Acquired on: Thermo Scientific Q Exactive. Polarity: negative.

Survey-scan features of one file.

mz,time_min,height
334.896,12.70,4.2e4
181.009,12.72,3.4e5
154.947,12.72,2.6e5
162.960,12.72,2.4e5
270.943,12.72,1.0e5
143.991,12.72,9.0e4
141.071,12.72,8.2e4
144.975,12.72,6.3e4
294.904,12.72,5.9e4
95.011,12.72,5.2e4
204.971,12.75,2.3e5
140.964,12.75,9.0e4
130.040,12.75,6.5e4
198.954,12.75,4.7e4
172.958,12.77,4.4e5
246.981,12.77,1.4e5
223.020,12.77,1.1e5
286.974,12.77,6.9e4
159.015,12.77,5.9e4
232.979,12.77,5.8e4
328.984,12.77,4.1e4
285.990,12.84,4.2e4
245.997,12.87,1.1e5
246.042,12.87,9.1e4
185.118,12.87,6.4e4
262.029,12.87,4.5e4
159.066,12.87,4.2e4
88.040,12.89,1.5e5
327.061,12.89,3.9e4
272.108,12.91,2.4e5
222.036,12.91,2.1e5
140.033,12.91,6.6e4
305.079,12.94,1.4e5
180.051,12.94,8.5e4
89.926,12.94,8.5e4
278.000,12.94,6.8e4
249.016,12.94,5.4e4
350.122,12.94,5.2e4
200.041,12.94,4.9e4
157.050,12.94,4.4e4
118.065,12.94,4.0e4
158.043,12.96,3.6e5
102.056,12.96,2.7e5
202.033,12.96,2.0e5
233.992,12.96,1.7e5
293.029,12.96,1.6e5
168.028,12.96,1.4e5
196.994,12.96,1.2e5
303.055,12.96,1.1e5
303.131,12.96,8.0e4
309.068,12.96,7.3e4
287.086,12.96,7.0e4
400.131,12.96,7.0e4
176.009,12.96,6.6e4
276.040,12.96,6.1e4
341.094,12.96,6.1e4
295.024,12.96,4.9e4
312.121,12.96,4.4e4
275.056,12.96,4.3e4
216.028,12.96,4.1e4
412.087,12.96,3.8e4
128.035,12.99,3.7e5
292.016,12.99,3.1e5
123.902,12.99,3.0e5
294.013,12.99,2.1e5
281.073,12.99,2.1e5
235.954,12.99,1.5e5
242.098,12.99,1.3e5
353.050,12.99,1.2e5
125.899,12.99,9.7e4
174.008,12.99,8.8e4
216.019,12.99,8.6e4
334.063,12.99,7.6e4
296.008,12.99,7.4e4
235.987,12.99,7.2e4
282.057,12.99,6.4e4
422.114,12.99,5.9e4
237.109,12.99,5.0e4
355.046,12.99,4.5e4
159.023,12.99,4.4e4
363.076,12.99,4.4e4
91.921,12.99,4.1e4
205.072,12.99,4.1e4
232.925,12.99,4.0e4
293.016,12.99,3.8e4
462.114,13.01,2.3e5
197.568,13.01,1.7e5
260.063,13.01,4.5e4
227.087,13.03,4.5e5
417.322,13.03,1.3e5
184.092,13.03,5.5e4
243.110,13.03,4.8e4
300.002,13.06,5.6e4
185.082,13.06,5.1e4
238.000,13.08,3.9e5
192.911,13.08,3.4e5
100.933,13.08,1.4e5
273.883,13.08,9.6e4
137.987,13.08,5.9e4
203.056,13.08,5.8e4
